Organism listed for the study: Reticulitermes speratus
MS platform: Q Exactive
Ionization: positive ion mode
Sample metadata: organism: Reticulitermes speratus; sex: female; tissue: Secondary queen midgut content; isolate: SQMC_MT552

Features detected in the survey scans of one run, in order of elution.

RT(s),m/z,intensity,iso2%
2334,762.6260,5.0e4,-
2334,689.5201,4.7e4,-
2334,333.9743,4.2e4,-
2334,230.1238,3.8e4,-
2334,230.2478,3.2e4,-
2334,229.1433,2.5e4,-
2336,756.6346,1.3e5,-
2336,855.6698,1.0e5,-
2336,717.4607,9.5e4,37
2336,747.6114,7.5e4,-
2336,652.4117,7.4e4,-
2336,788.6133,6.8e4,-
2336,362.9909,6.5e4,-
2336,401.2621,6.1e4,-
2336,818.6869,5.9e4,-
2336,360.9905,4.6e4,-
2336,285.2060,4.5e4,-
2336,696.4382,4.1e4,-
2336,249.1546,3.9e4,-
2336,306.2631,3.8e4,-
2336,338.0091,3.8e4,-
2336,307.2561,2.8e4,-
2338,227.0703,9.6e4,-
2338,796.5587,8.3e4,-
2338,771.5536,8.2e4,-
2340,574.4868,5.8e4,-
2340,863.6011,4.4e4,-
2340,394.3526,3.8e4,-
2340,513.8429,3.6e4,-
2340,238.0637,3.5e4,-
2340,343.1643,3.0e4,-
2342,803.5800,1.3e5,-
2342,791.5831,1.2e5,-
2342,787.6078,7.2e4,-
2342,276.1210,3.3e4,-
2342,388.8573,3.0e4,-
2342,812.5565,2.8e4,-
2342,285.1540,2.1e4,-
2344,600.5568,9.9e4,-
2344,605.5127,4.4e4,-
2344,499.2053,2.8e4,-
2346,621.4860,8.3e4,-
2346,744.5868,2.5e4,-
2346,796.5854,2.3e4,-
2346,663.4538,2.2e4,-
2348,622.5769,5.4e4,-
2348,304.1931,2.9e4,-
2348,571.2796,2.5e4,-
2348,319.0548,2.3e4,-
2350,813.6242,5.9e4,-
2350,514.4383,5.8e4,-
2350,710.6299,5.3e4,-
2350,801.6234,3.8e4,-
2350,251.1640,2.8e4,-
2350,915.7278,2.7e4,-
2350,350.8926,2.7e4,-
2350,295.1499,2.4e4,-
2350,304.2715,2.4e4,-
2352,829.5960,1.2e5,-
2352,780.6692,9.4e4,-
2352,341.3045,8.1e4,-
2352,337.2733,7.3e4,-
2352,620.5621,6.4e4,-
2352,327.2892,5.1e4,-
2352,654.6032,2.6e4,-
2352,320.2068,2.4e4,-
2352,387.9522,2.3e4,-
2352,836.6979,2.2e4,-
2352,302.1963,2.1e4,-
2354,854.6666,9.8e4,-
2354,591.5343,5.6e4,-
2354,669.5428,5.1e4,-
2354,380.0166,2.9e4,-
2356,685.5173,1.0e5,-
2356,783.6121,5.4e4,-
2356,828.5164,2.8e4,-
2356,875.5959,2.5e4,-
2356,441.8885,2.5e4,-
2356,859.6421,2.3e4,-
2356,515.1792,2.2e4,-
2356,434.8531,2.1e4,-
2360,666.5673,7.6e4,-
2360,687.4956,4.3e4,-
2360,914.7249,2.9e4,-
2360,736.6464,2.2e4,-
2363,283.2253,2.6e4,-
2365,746.6067,7.0e4,-
2365,770.5989,2.7e4,-
2365,825.6010,2.4e4,-
2367,767.5387,2.7e4,-
2367,600.5569,2.4e4,-
2369,638.6092,2.5e4,-
2370,661.6136,6.6e4,-
2370,596.5981,6.5e4,-
2370,620.5619,3.7e4,-
2370,772.6654,3.7e4,-
2370,696.6513,3.1e4,-
2372,776.6423,3.2e4,-
2372,717.5798,2.7e4,-
2376,598.5408,4.2e4,-
2376,619.4702,2.7e4,-
2376,606.5828,2.4e4,-
2378,631.5543,3.2e4,-
2378,648.6294,2.5e4,-
2378,434.8533,2.5e4,-
2378,241.1796,2.1e4,-
2380,236.9084,5.9e4,-
2380,919.6560,4.9e4,-
2380,327.9043,3.6e4,-
2380,241.1411,2.2e4,-
2382,673.5175,8.0e4,-
2382,640.5513,7.3e4,-
2382,917.6436,5.5e4,-
2382,861.6766,3.9e4,-
2382,773.6704,3.3e4,-
2382,266.9379,3.0e4,-
2382,615.5794,2.7e4,-
2384,657.5433,3.7e4,-
2384,901.6697,3.5e4,-
2384,676.4992,3.2e4,-
2384,326.9842,2.2e4,-
2386,745.5963,6.5e4,-
2386,802.6680,5.4e4,-
2386,304.1912,2.6e4,-
2386,373.9008,2.5e4,-
2388,801.6952,3.9e4,-
2388,793.5963,3.1e4,-
2388,337.1962,3.0e4,-
2390,685.5174,7.6e4,-
2390,228.9786,5.4e4,-
2390,254.2115,2.7e4,-
2392,628.5516,1.1e5,-
2392,805.5956,8.9e4,-
2392,649.4810,6.0e4,-
2392,916.5697,4.4e4,-
2392,836.6972,4.4e4,-
2392,242.9254,4.0e4,-
2392,833.5819,3.7e4,-
2392,339.1314,3.3e4,-
2392,378.0198,3.2e4,-
2392,357.9271,3.0e4,-
2392,273.0620,2.9e4,-
2392,307.2559,2.7e4,-
2394,423.2752,9.7e4,-
2394,602.5180,9.1e4,-
2394,260.1534,5.7e4,-
2394,533.8427,4.8e4,-
2394,830.6893,4.4e4,-
2394,761.6248,4.3e4,-
2394,789.6574,3.1e4,-
2394,740.4653,3.0e4,-
2394,571.2792,2.9e4,-
2394,244.0604,2.8e4,-
2394,282.9049,2.8e4,-
2394,239.1640,2.7e4,-
2394,285.1539,2.7e4,-
2394,311.1102,2.5e4,-
2395,304.8957,1.2e5,-
2395,758.6065,7.8e4,-
2395,577.5190,6.0e4,-
2395,438.3791,4.8e4,-
2395,366.8662,4.5e4,-
2395,379.2489,4.0e4,-
2395,568.5667,3.8e4,-
2395,838.7121,3.3e4,-
2395,465.3343,3.2e4,-
2395,271.2267,3.2e4,-
2395,361.9127,2.8e4,-
2395,302.2329,2.8e4,-
2395,229.1434,2.6e4,-
2397,806.5997,4.8e4,-
2397,302.9337,2.5e4,-
2397,513.8423,2.5e4,-
2400,265.1953,1.2e5,-
2400,305.2153,3.0e4,-
2400,328.2848,2.7e4,-
2400,233.1536,2.2e4,-
2402,671.5226,7.7e4,-
2402,311.9302,6.3e4,-
2402,757.6345,5.6e4,-
2402,672.5262,5.5e4,-
2402,468.3046,4.9e4,-
2402,318.9075,4.0e4,-
2402,659.2715,4.0e4,-
2402,342.9626,3.0e4,-
2402,336.0081,3.0e4,-
2402,247.1046,3.0e4,-
2402,789.6236,2.8e4,-
2402,326.9962,2.8e4,-
2402,290.9126,2.7e4,-
2402,441.8884,2.5e4,-
2402,237.1485,2.3e4,-
2404,832.6152,7.8e4,-
2404,464.1438,6.1e4,-
2404,791.6748,5.9e4,-
2404,369.1250,4.1e4,-
2404,880.7613,3.6e4,-
2404,343.1643,3.3e4,-
2404,344.0346,3.2e4,-
2404,254.8811,3.0e4,-
